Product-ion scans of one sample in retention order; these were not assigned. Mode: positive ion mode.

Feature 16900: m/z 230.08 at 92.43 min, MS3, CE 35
200.1199 100
161.9775 85
161.0946 30
188.0989 25
172.0042 10
174.0695 7
157.8376 6
187.0438 4
173.0599 4
136.0023 3
135.1024 3
131.1590 2
150.1171 2
146.1061 1
143.9392 1

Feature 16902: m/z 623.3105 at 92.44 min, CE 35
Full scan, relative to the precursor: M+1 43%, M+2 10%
538.3682 100
312.1548 34
510.2960 20
227.0848 11
453.1664 8
425.3577 3
416.3451 2
475.3014 2
362.3186 2
435.1535 2
407.1812 2
520.4681 2
390.2578 1
494.2318 1
364.1398 1
539.7002 1
605.5781 1
383.4017 1

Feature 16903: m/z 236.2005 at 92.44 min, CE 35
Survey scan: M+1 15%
150.9336 100
94.9292 27
85.9504 21
133.0785 19
111.9193 11
194.0640 7
208.2225 7
109.0795 7
105.0378 7
92.9575 6
218.1960 6
80.9889 6
79.0549 5
123.0698 4
182.0084 3
90.9899 2
84.0300 2
82.9070 2
152.1181 2
69.0822 1
148.1557 1

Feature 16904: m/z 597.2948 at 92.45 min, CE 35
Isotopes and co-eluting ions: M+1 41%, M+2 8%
512.2449 100
513.2569 36
286.2247 8
312.1444 7
484.2884 5
427.1403 5
390.1566 3
227.0691 2
494.4277 2
313.2257 2
201.1396 2
470.3671 1
428.1987 1
485.3826 1
192.0055 1
287.2743 1
468.3439 1
277.2104 1
364.2549 1
391.2368 1

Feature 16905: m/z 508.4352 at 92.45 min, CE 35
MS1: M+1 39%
269.0826 100
217.1548 80
255.2177 72
491.4310 61
400.0060 57
424.8828 54
478.0756 45
260.1915 45
459.8018 41
270.2139 41
435.0781 37
209.0750 36
175.0703 34
234.1559 33
240.9790 31
436.2023 30
297.3470 27
335.3461 27
298.3727 26
251.1271 26
253.1355 25
338.2598 24

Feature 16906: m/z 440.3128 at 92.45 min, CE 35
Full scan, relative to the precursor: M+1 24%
423.3872 100
398.2312 37
422.4763 37
397.3795 16
380.2067 5
316.1755 3
286.7236 2
425.9332 2
395.0244 1
189.9891 1

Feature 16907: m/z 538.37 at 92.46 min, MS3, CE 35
453.3596 100
425.2428 61
510.3620 45
265.2244 33
411.0955 31
185.1261 22
435.1764 15
187.1748 14
371.0223 12
520.2828 12
417.3144 12
245.1644 10
416.4886 9
261.2004 7
279.2452 6
180.0758 6
419.2691 6
194.1359 6
362.5079 5
207.2160 5
347.5566 5
303.0467 5

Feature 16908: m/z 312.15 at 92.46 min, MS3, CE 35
227.0613 100
112.0672 12
199.2054 2

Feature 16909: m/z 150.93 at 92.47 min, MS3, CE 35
133.0434 100
92.9269 80
109.1219 41
70.9106 27
68.8980 11
80.8772 9
95.0574 9
83.0706 4
90.8804 4

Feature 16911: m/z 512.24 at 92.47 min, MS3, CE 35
427.2266 100
484.2437 59
399.2003 43
305.1361 23
494.4584 22
390.3818 19
409.1728 12
279.1850 10
468.3174 7
397.1844 7
429.1333 7
277.2066 7
364.1472 7
383.1766 6
317.1019 6
485.1356 6
312.2482 5
293.5205 5
359.2180 5
470.4231 4
362.2615 4
255.2535 4

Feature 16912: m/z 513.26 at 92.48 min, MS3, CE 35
428.2944 100
485.3206 64
400.2539 21
495.3929 21
469.3818 16
306.0920 14
427.2205 12
363.2155 11
305.1165 11
384.3685 8
430.3207 8
391.1780 7
399.2708 7
334.1178 7
343.9692 6
268.1991 6
319.1288 6
261.3429 5
339.0841 5
364.2517 4
228.1711 4
386.0732 4

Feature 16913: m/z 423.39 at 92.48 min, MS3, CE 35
380.3293 100
405.3521 27
287.3343 26
286.7014 16
223.2727 7
117.8689 7
126.7699 7
257.0209 5
267.6373 4
369.1416 4

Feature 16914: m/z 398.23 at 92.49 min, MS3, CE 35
300.4752 100
395.9205 53
380.2391 45
226.0554 15
128.0363 9

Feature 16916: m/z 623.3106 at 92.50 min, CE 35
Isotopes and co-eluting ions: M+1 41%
538.2797 100
312.2160 31
510.3439 15
453.2690 8
227.0561 6
425.3643 3
496.3231 2
416.2104 2
605.4844 1
475.4335 1
407.1522 1
305.1747 1
520.4104 1

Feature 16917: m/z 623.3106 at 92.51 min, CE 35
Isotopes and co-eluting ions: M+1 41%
538.3013 100
539.2924 38
312.1844 28
510.3204 12
453.2134 8
227.0262 6
313.2474 5
511.2436 5
425.3155 4
454.2672 3
390.1095 2
416.2547 2
496.3776 2
520.2563 2
475.4835 2
364.3334 1
409.1988 1
411.3319 1
286.2187 1
388.3873 1
449.3430 1
540.3255 1

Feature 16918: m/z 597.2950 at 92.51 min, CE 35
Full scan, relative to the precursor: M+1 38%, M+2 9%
512.2700 100
513.2855 53
286.2224 17
312.2252 9
484.4755 7
427.4483 6
485.3768 6
277.1196 5
364.1324 5
399.3304 4
227.0782 4
287.3174 3
494.5842 3
278.9815 3
391.2955 3
515.3762 3
260.1437 3
475.4242 2
380.9664 2
428.2808 2
497.0197 2
371.9886 2

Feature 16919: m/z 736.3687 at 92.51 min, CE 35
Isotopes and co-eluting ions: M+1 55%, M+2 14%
623.2896 100
312.2800 4

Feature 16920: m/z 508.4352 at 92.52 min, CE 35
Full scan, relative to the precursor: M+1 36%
491.3970 100
189.1495 96
255.1351 94
297.2065 91
241.0044 90
361.1756 87
179.0089 77
367.6694 56
413.3348 53
298.3690 51
330.3331 44
194.1221 43
157.0716 42
227.1360 40
207.9858 39
283.1427 38
325.2241 37
256.2590 36
335.2193 35
161.0399 34
269.0403 34
250.7262 32

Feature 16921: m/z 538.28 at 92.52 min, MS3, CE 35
453.1884 100
425.2918 41
409.2779 21
435.3434 16
279.2400 15
265.1272 15
411.2011 9
455.2081 9
364.4973 8
379.3692 7
285.3917 6
377.3365 6
510.3707 5
276.2191 5
381.3381 5
226.9626 4
520.2165 4
390.4377 4
303.1181 3
456.1485 3
383.2766 3
367.4677 3

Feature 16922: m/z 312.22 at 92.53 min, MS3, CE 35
227.0729 100
111.9005 4
164.1275 2
229.3526 2
199.3893 2
186.4923 2

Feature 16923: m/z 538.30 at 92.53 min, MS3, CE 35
453.2039 100
425.1520 48
520.2516 20
510.3692 19
416.3055 15
435.2311 14
265.0882 13
409.3101 13
411.3250 12
279.1818 11
426.2133 8
330.9415 7
303.1346 7
378.0756 6
175.0386 5
304.5474 5
436.1179 5
454.3166 5
364.2140 5
237.2304 4
407.2556 4
379.0611 4

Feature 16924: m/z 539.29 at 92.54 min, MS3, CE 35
410.2804 100
393.1285 57
426.1927 54
291.3048 44
263.1769 33
453.2293 31
391.1074 29
265.3564 24
398.3652 21
264.2481 19
454.2750 17
408.2416 15
278.9056 13
332.2449 13
246.9019 12
412.3585 9
230.0559 7
256.4079 7

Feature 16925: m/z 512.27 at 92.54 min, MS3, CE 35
427.2206 100
484.3311 79
494.3535 35
305.0562 34
399.1836 34
390.2079 27
364.1730 12
277.2670 12
279.0809 11
409.4308 10
362.4556 8
371.2819 7
359.3857 7
357.2252 6
266.9592 6
255.0941 6
366.9248 5
442.2375 5
352.0128 5
428.2999 5
385.2361 4
312.0865 4

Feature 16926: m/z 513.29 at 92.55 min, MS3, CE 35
428.2405 100
485.4167 95
495.3832 38
400.2249 35
427.2581 27
280.0012 26
399.1936 19
382.2696 16
391.1753 13
365.3920 13
445.9816 13
278.6073 12
166.1116 9
469.2129 9
363.3781 9
260.3214 9
410.0362 8
384.3353 7
360.1674 6
298.4414 6
334.2515 6
373.2989 5

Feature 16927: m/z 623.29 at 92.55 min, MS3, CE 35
538.2944 100
312.2115 42
510.4271 15
453.1183 9
390.3137 4
475.4046 4
227.1641 3
425.3815 3
538.9428 2
463.5747 2
416.3913 2
435.3541 2
278.8719 1
350.5063 1
285.1257 1
407.3741 1
362.2128 1
286.0064 1
255.4320 1
237.0997 1

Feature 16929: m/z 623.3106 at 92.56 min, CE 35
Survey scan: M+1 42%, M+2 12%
538.2786 100
312.2819 23
453.2723 9
510.3841 8
227.0713 6
425.2977 3
496.4110 2
475.4390 2
286.2198 1
520.3703 1
338.2925 1
364.3226 1
494.5792 1
411.2928 1
449.3647 1
416.2393 1

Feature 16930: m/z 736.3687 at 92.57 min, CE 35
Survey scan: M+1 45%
623.2814 100
312.1714 4

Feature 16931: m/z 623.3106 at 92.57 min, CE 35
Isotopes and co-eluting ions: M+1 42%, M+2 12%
538.3202 100
539.3629 63
312.1774 24
510.3108 12
313.2316 9
453.2626 9
227.1238 7
511.4260 5
475.4231 4
454.2922 4
425.1451 3
496.3591 3
364.1767 3
520.3549 3
416.2352 2
397.1212 2
390.2890 2
199.0762 2
365.4020 2
484.2905 1
298.2401 1
449.3505 1

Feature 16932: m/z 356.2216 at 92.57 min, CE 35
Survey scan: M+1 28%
234.1711 100
255.0644 74
215.1321 34
283.1700 32
135.0489 32
257.1392 20
265.1595 8
148.9696 5
133.1762 3
274.0495 2
224.8710 2
338.3008 2
185.0685 1
121.1094 1
239.2920 1
326.2408 1

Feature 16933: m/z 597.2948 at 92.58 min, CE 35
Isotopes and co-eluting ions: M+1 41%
512.2217 100
513.2363 39
484.2781 12
427.2048 8
286.2120 7
312.3154 6
485.3537 5
227.0795 3
260.2348 3
390.2078 3
399.2217 2
579.4130 2
200.8898 2
338.3213 2
287.2121 2
449.2924 2
428.3081 1
580.4215 1
313.2871 1
277.1985 1
192.0503 1

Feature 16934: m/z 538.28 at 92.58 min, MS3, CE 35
453.2454 100
425.3190 52
265.0779 20
435.1890 14
409.3023 13
364.3672 11
411.2936 11
510.3304 8
520.3695 8
303.0793 7
279.2141 7
388.3575 7
407.2894 5
277.1047 5
416.2422 5
379.3307 5
369.2726 4
235.2137 3
377.3962 3
455.2957 3
313.1652 3
395.2927 3

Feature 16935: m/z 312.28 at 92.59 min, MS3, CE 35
227.1018 100
112.0357 4
164.1721 2
149.0689 1

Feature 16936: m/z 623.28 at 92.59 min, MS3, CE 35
538.2808 100
312.1512 18
510.2519 12
453.2999 6
475.3386 3
496.2589 2
227.0282 2
286.1349 2
520.1905 2
416.2211 2
390.3851 2
364.2474 2
425.2910 2
338.1293 1
397.3000 1
399.1654 1
411.3145 1

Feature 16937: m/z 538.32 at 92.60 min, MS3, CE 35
453.1844 100
425.2391 38
454.2618 17
411.2169 16
520.3622 16
409.2883 14
265.1990 14
435.2465 14
510.3289 13
331.4117 12
279.1014 10
364.3011 10
407.2642 7
416.2427 7
410.1963 7
426.3787 6
305.1095 5
235.1247 4
266.3737 4
436.4340 4
285.2054 4
359.1906 4

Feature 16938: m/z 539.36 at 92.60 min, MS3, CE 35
454.2260 100
426.4352 51
453.1861 42
511.1763 29
436.2515 29
410.2573 27
417.1014 27
279.2506 21
265.1382 19
425.4611 19
266.2485 18
521.2709 18
365.1419 11
331.1207 11
435.4521 11
412.2117 10
409.2844 10
411.4091 9
280.0541 9
456.4167 8
408.2657 8
396.1537 7

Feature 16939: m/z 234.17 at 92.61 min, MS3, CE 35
135.0993 100
161.0251 15
206.2223 4
74.0225 4
133.0716 3
91.0318 1

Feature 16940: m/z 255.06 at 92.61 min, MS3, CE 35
133.0629 100
173.0093 76
135.1247 59
225.1711 47
187.1622 45
213.0066 30
161.0068 24
143.3182 24
227.2645 19
189.1689 18
90.8536 11
185.1252 3

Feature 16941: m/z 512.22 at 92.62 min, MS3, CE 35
484.2805 100
427.2610 77
399.1666 40
390.2508 23
279.1115 19
494.1710 18
260.2496 10
305.1073 9
383.1205 8
364.2291 8
429.1423 8
263.0776 7
468.3907 7
277.1792 5
362.3799 5
371.2498 5
336.2790 5
409.1821 4
359.1683 4
381.2658 4
385.0811 4
428.1486 3

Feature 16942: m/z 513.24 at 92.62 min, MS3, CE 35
428.2775 100
485.3185 52
400.2651 24
382.2666 24
305.3847 18
399.1817 15
427.3698 14
365.2405 13
278.1327 12
280.2102 12
495.3968 11
386.2280 10
391.2931 10
410.2963 9
384.4991 9
281.2399 8
261.3007 8
260.3455 8
353.4011 7
372.4085 6
306.1061 6
346.3159 6

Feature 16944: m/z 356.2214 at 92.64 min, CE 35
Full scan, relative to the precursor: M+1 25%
234.1472 100
255.1948 67
134.9828 37
283.1659 34
215.0802 33
257.2074 21
265.2952 8
148.9929 6
161.0275 3
227.0591 3
253.1519 1
133.0723 1
314.2517 1

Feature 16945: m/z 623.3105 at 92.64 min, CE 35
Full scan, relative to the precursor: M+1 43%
538.2794 100
539.4077 64
312.1744 29
510.3563 17
453.1537 11
313.1281 11
511.3077 10
226.9288 6
475.3290 4
425.2128 3
331.3836 3
426.5244 3
330.2960 3
390.0973 2
496.4088 2
454.2872 2
606.4575 2
378.4623 2
476.3560 2
520.2503 2
304.1635 2
410.7440 2

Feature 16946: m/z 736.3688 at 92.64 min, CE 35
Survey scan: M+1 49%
623.3276 100
312.1762 4
514.2438 1

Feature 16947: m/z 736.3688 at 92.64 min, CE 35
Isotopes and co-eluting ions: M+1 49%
624.3408 100
623.4821 20
543.3811 7
312.2520 4
227.0390 3
539.4481 2
313.3472 2
625.0402 1

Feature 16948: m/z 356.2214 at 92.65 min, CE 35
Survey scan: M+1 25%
256.1506 100
235.2690 91
284.1969 52
255.2225 44
215.0509 35
216.0574 28
283.0865 24
258.3184 19
257.1131 16
136.1729 12
339.2811 10
188.9039 4
149.0256 4
266.0286 3
227.9801 3
230.8812 3
161.0528 3
201.1613 2
265.0178 2
174.0208 2
162.1445 2
220.1629 2

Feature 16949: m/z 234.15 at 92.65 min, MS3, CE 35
135.0680 100
206.3105 3
160.8353 3
133.1266 2
107.3970 2

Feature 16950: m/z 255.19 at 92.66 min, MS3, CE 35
172.9426 100
133.0836 96
227.1720 73
225.2720 69
134.9720 44
185.0921 31
160.9429 25
90.8251 19
213.2131 18
142.8363 16
198.8958 15
197.3041 15
206.9833 10
186.8848 7
118.9317 4
214.1770 4
189.1838 3
80.8295 3
152.2260 2

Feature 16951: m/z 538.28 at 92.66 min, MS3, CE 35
453.2010 100
425.1647 41
411.1342 16
435.2448 14
409.2730 14
265.1201 14
510.2598 11
279.1052 11
454.1484 9
520.2528 9
331.1809 9
364.3011 7
406.9863 7
416.3051 6
426.1931 5
390.3997 5
303.1113 5
397.0200 4
237.0856 4
305.0145 4
235.1212 4
175.1731 4

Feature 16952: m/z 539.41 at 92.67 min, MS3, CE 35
454.2184 100
426.3326 37
511.3535 25
453.2985 23
280.1020 21
521.4745 20
410.3663 16
265.1042 15
409.4328 15
436.3611 15
417.3015 13
425.4644 11
279.1453 11
412.2031 9
408.3866 9
304.2615 9
314.2270 9
456.2282 8
286.2740 7
365.2906 7
333.9229 7
380.1260 7

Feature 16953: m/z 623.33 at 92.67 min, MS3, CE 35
538.3449 100
312.2761 29
227.0647 7
453.1425 6
519.9532 4
416.1166 4
390.1288 3
337.8917 3
425.2523 2
510.4378 2
407.0817 1
255.2148 1
362.1370 1
540.6289 1
387.9673 1

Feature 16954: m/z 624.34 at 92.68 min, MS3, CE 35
539.3183 100
538.5743 30
312.3090 11
313.1949 10
511.3884 5
332.2607 4
454.3347 3
436.2348 3
227.1812 3
364.7578 3
495.4863 3
425.2441 2
417.2207 2
453.2162 2
358.8518 2
381.2306 2
541.5054 1
464.3708 1
510.2753 1

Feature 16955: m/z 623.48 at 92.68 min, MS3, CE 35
538.1352 100
539.3382 92
510.4468 64
317.5454 53
541.4229 30
513.5472 15

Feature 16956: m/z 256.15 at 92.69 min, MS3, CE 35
228.1934 100
134.0949 63
173.1024 58
174.1067 53
226.0520 47
186.1625 39
227.2744 34
133.0273 33
188.0369 32
136.0034 30
214.3657 28
185.0774 23
134.8881 19
196.9951 15
190.0983 14
178.2890 10
92.0237 8
213.6227 6
144.0405 6
90.9616 5
162.1484 3
175.1749 1

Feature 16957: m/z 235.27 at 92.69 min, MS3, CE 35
136.0512 100
135.1274 59
132.9102 11
107.9234 5
162.2706 5
106.9516 4
117.1820 3
161.3932 3
207.4150 2
90.3647 1
75.0657 1

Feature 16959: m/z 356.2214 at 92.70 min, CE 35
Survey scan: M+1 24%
234.1729 100
255.1804 72
283.1118 42
135.0125 39
215.1292 39
257.1429 14
149.0771 7
265.2394 5
133.0115 4
160.9747 2
106.9630 1
253.2004 1
220.0597 1
172.9604 1

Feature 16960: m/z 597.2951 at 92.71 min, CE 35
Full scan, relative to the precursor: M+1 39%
512.3284 100
484.3433 31
427.1996 12
312.1531 10
286.1469 10
399.2811 7
579.3069 5
364.2084 5
514.4177 5
494.4200 3
227.1348 3
277.1089 3
338.2599 3
390.1885 3
199.1977 2
513.3196 2
200.9669 2
526.3143 2
362.0922 2
429.2570 2
260.2058 2
371.2921 2

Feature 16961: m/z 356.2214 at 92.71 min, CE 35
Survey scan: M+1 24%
234.1585 100
235.2098 94
255.1666 56
256.1189 54
215.0893 44
135.0826 42
283.1443 34
284.2070 32
216.1691 20
135.9847 20
257.1266 16
258.0768 13
265.1530 6
149.0042 5
266.2451 4
339.2943 4
132.9779 3
274.1671 3
175.0317 2
227.0091 2
243.1154 2
238.9886 1

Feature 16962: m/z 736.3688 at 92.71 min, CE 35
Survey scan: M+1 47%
624.3299 100
623.4236 22
543.3637 16
313.2224 3

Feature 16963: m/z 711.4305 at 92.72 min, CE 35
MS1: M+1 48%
598.3900 100
597.1288 45
356.2777 23
286.2177 8
400.7589 6
312.2205 5
512.8169 5
651.8536 4
665.5903 4
215.1619 4
370.0707 4
693.0359 4
287.2370 3
313.3660 3
257.2164 2
625.3151 2
642.4727 1
227.0862 1
435.4589 1
663.3951 1

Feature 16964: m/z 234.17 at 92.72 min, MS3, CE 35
135.0969 100
160.9648 7
133.1505 4
92.9767 3
206.0989 2

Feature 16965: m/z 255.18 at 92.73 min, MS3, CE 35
133.0740 100
173.0222 64
135.0258 61
227.2266 53
225.0857 30
91.0244 14
184.9108 13
160.9647 12
189.1076 11
213.2298 9
197.1718 6
226.2724 2
219.3161 2

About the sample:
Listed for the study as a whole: food metagenome, blank sample
Instrument: LTQ-FT (Thermo Fisher Scientific)
Sample: food: Pork sausage Vienna; organism: food metagenome
Title: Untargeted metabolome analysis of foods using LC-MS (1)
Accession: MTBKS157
